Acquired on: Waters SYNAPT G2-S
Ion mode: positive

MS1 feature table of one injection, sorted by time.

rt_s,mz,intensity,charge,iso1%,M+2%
314,363.2158,1.8e3,-,-,-
314,201.1121,1.6e3,-,-,-
314,112.8962,1.6e3,-,-,-
314,523.4702,1.5e3,-,-,-
314,328.2105,1.4e3,-,-,-
314,133.0643,1.3e3,-,-,-
314,197.1300,1.3e3,-,-,-
314,335.2365,1.1e3,-,-,-
314,301.2155,1.1e3,-,-,-
314,214.2527,1.0e3,-,-,-
314,430.0890,8.8e2,-,-,-
319,209.1537,7.7e3,1,17,-
319,782.5656,7.1e3,1,51,18
319,137.0946,6.4e3,-,-,-
319,530.3030,4.3e3,1,37,-
319,784.5823,3.5e3,-,-,-
319,808.5760,3.2e3,-,-,-
319,343.2951,3.1e3,-,-,-
319,578.2868,3.0e3,-,-,-
319,401.1664,2.8e3,-,-,-
319,308.1848,2.7e3,-,-,-
319,314.1493,2.7e3,-,-,-
319,371.2559,2.7e3,-,-,-
319,756.5512,2.5e3,-,-,-
319,165.0649,2.4e3,-,-,-
319,342.1446,2.3e3,-,-,-
319,252.1699,2.2e3,-,-,-
319,226.1443,2.2e3,-,-,-
319,614.3073,2.1e3,-,-,-
319,429.0877,1.9e3,-,-,-
319,687.3114,1.8e3,-,-,-
319,616.3256,1.8e3,-,-,-
319,327.2000,1.7e3,-,-,-
319,832.5805,1.6e3,-,-,-
319,206.1178,1.6e3,-,-,-
319,250.0935,1.5e3,-,-,-
319,652.4082,1.5e3,-,-,-
319,152.1073,1.4e3,-,-,-
319,503.1056,1.2e3,-,-,-
319,413.3026,1.2e3,-,-,-
319,253.1942,1.1e3,-,-,-
319,133.1018,1.1e3,-,-,-
319,109.1014,8.9e2,-,-,-
323,100.0761,5.4e3,-,-,-
323,666.3832,2.9e3,-,-,-
323,341.0165,1.7e3,-,-,-
323,186.1059,1.1e3,-,-,-
328,552.2701,9.2e3,1,34,-
328,608.2353,8.8e3,1,36,-
328,721.5035,8.5e3,-,-,-
328,560.3078,8.3e3,-,-,-
328,562.3234,8.0e3,-,-,-
328,249.1342,7.4e3,-,-,-
328,385.2725,6.5e3,1,32,19
328,796.5238,5.9e3,-,-,-
328,688.3441,5.3e3,1,36,-
328,330.2264,4.2e3,-,-,-
328,381.2507,3.8e3,-,-,-
328,844.5206,3.2e3,-,-,-
328,258.1697,2.7e3,-,-,-
328,311.2357,2.3e3,-,-,-
328,229.1180,1.9e3,-,-,-
328,465.2382,1.9e3,-,-,-
328,752.2310,1.7e3,-,-,-
328,459.2798,1.6e3,-,-,-
328,608.3865,1.5e3,-,-,-
328,430.3885,9.6e2,-,-,-
332,564.2659,7.0e3,1,31,-
332,664.3431,6.7e3,-,-,-
332,211.1077,5.6e3,-,-,-
332,592.2624,5.4e3,-,-,-
332,106.0503,4.7e3,-,-,-
332,284.1368,4.4e3,-,-,-
332,644.3731,4.3e3,1,47,-
332,393.1579,4.2e3,-,-,-
332,568.2623,4.1e3,-,-,-
332,416.2994,3.9e3,-,-,-
332,193.0972,3.8e3,-,-,-
332,361.3648,3.5e3,-,-,-
332,334.0851,3.4e3,-,-,-
332,151.0867,2.1e3,-,-,-
332,368.4244,1.5e3,-,-,-
332,184.1697,1.4e3,-,-,-
332,564.3569,1.3e3,-,-,-
332,402.3568,1.3e3,-,-,-
332,177.1123,1.1e3,-,-,-
332,119.0866,1.0e3,-,-,-
335,528.2700,8.7e3,-,-,-
335,584.2362,7.2e3,-,-,-
335,547.3287,5.3e3,-,-,-
335,314.0909,4.9e3,-,-,-
335,441.2386,4.6e3,1,27,-
335,642.3613,3.7e3,-,-,-
335,318.2256,3.5e3,-,-,-
335,836.2324,3.3e3,-,-,-
335,258.2789,3.2e3,-,-,-
335,323.1962,2.9e3,-,-,-
335,135.0918,2.2e3,-,-,-
335,181.1699,1.8e3,-,-,-
335,252.1731,1.5e3,-,-,-
335,236.1646,1.1e3,-,-,-
335,184.1810,1.1e3,-,-,-
340,227.1390,8.7e3,-,-,-
340,616.3438,7.7e3,1,39,-
340,268.2631,6.7e3,1,21,-
340,645.2975,5.5e3,1,26,-
340,421.2696,4.8e3,-,-,-
340,627.2907,4.5e3,1,30,-
340,324.3256,3.5e3,-,-,-
340,762.2152,2.7e3,1,42,-
340,640.3424,2.6e3,-,-,-
340,524.2953,2.3e3,-,-,-
340,371.3258,2.2e3,-,-,-
340,629.3075,1.7e3,-,-,-
340,348.3250,1.6e3,-,-,-
340,172.0582,1.4e3,-,-,-
340,265.1549,1.4e3,-,-,-
340,306.3057,1.2e3,-,-,-
340,723.5084,1.2e3,-,-,-
340,399.2511,1.1e3,-,-,-
340,668.6142,1.0e3,-,-,-
340,305.1847,1.0e3,-,-,-
340,170.1287,1.0e3,-,-,-
344,173.0922,6.7e3,-,-,-
344,544.2646,5.4e3,-,-,-
344,317.0622,5.2e3,-,-,-
344,125.1076,4.4e3,-,-,-
344,374.2525,3.7e3,-,-,-
344,429.3192,2.6e3,-,-,-
344,601.3344,2.4e3,-,-,-
344,298.1760,2.3e3,-,-,-
344,224.1282,2.0e3,-,-,-
344,170.1651,1.3e3,-,-,-
349,697.2123,7.4e3,1,19,-
349,287.2363,6.2e3,1,16,-
349,363.2867,5.6e3,-,-,-
349,681.2382,5.5e3,1,41,-
349,155.0106,4.5e3,-,-,-
349,499.2853,2.5e3,-,-,-
349,522.2813,2.3e3,-,-,-
349,322.2116,2.2e3,-,-,-
349,665.2624,1.9e3,-,-,-
349,293.2234,1.9e3,-,-,-
349,588.3497,1.6e3,-,-,-
349,735.2010,1.6e3,-,-,-
349,343.2621,1.4e3,-,-,-
349,212.2009,1.3e3,-,-,-
349,285.3340,1.3e3,-,-,-
349,309.1873,1.1e3,-,-,-
349,175.1478,9.6e2,-,-,-
352,637.2712,8.5e3,-,-,-
352,120.0812,7.7e3,-,-,-
352,601.2750,3.1e3,-,-,-
352,102.0920,3.1e3,-,-,-
352,327.2881,2.9e3,-,-,-
352,187.1450,2.3e3,-,-,-
352,161.1074,2.2e3,-,-,-
352,659.4030,2.0e3,-,-,-
352,149.0598,1.8e3,-,-,-
352,406.3772,1.7e3,-,-,-
352,198.1600,1.4e3,-,-,-
352,606.3119,1.3e3,-,-,-
352,283.1757,1.2e3,-,-,-
352,145.1010,8.8e2,-,-,-
357,335.0674,9.0e3,-,-,-
357,295.0741,6.2e3,-,-,-
357,271.0741,6.0e3,-,-,-
357,166.0325,5.2e3,-,-,-
357,337.2730,5.1e3,1,24,-
357,199.1080,4.9e3,-,-,-
357,579.2909,4.6e3,-,-,-
357,225.0690,4.4e3,-,-,-
357,181.0977,4.4e3,-,-,-
357,125.0713,4.4e3,-,-,-
357,561.2791,4.1e3,1,43,-
357,137.0713,2.3e3,-,-,-
357,253.0638,2.0e3,-,-,-
357,402.2844,1.9e3,-,-,-
357,166.0863,1.8e3,-,-,-
357,372.2361,1.6e3,-,-,-
357,526.2869,1.2e3,-,-,-
357,430.3843,9.6e2,-,-,-
357,190.1441,6.7e2,-,-,-
361,560.2722,5.2e3,-,-,-
361,516.2455,4.6e3,-,-,-
361,633.2394,4.3e3,-,-,-
361,649.2137,4.3e3,-,-,-
361,648.3243,4.1e3,-,-,-
361,692.3505,2.8e3,-,-,-
361,554.2006,2.7e3,-,-,-
361,646.3325,1.5e3,-,-,-
361,112.8962,1.4e3,-,-,-
361,626.3654,1.3e3,-,-,-
361,375.2134,1.1e3,-,-,-
361,149.0237,1.1e3,-,-,-
361,705.1308,9.2e2,-,-,-
361,613.1807,9.1e2,-,-,-
365,472.2195,5.2e3,-,-,-
365,422.1240,5.1e3,-,-,-
365,414.1506,4.9e3,-,-,-
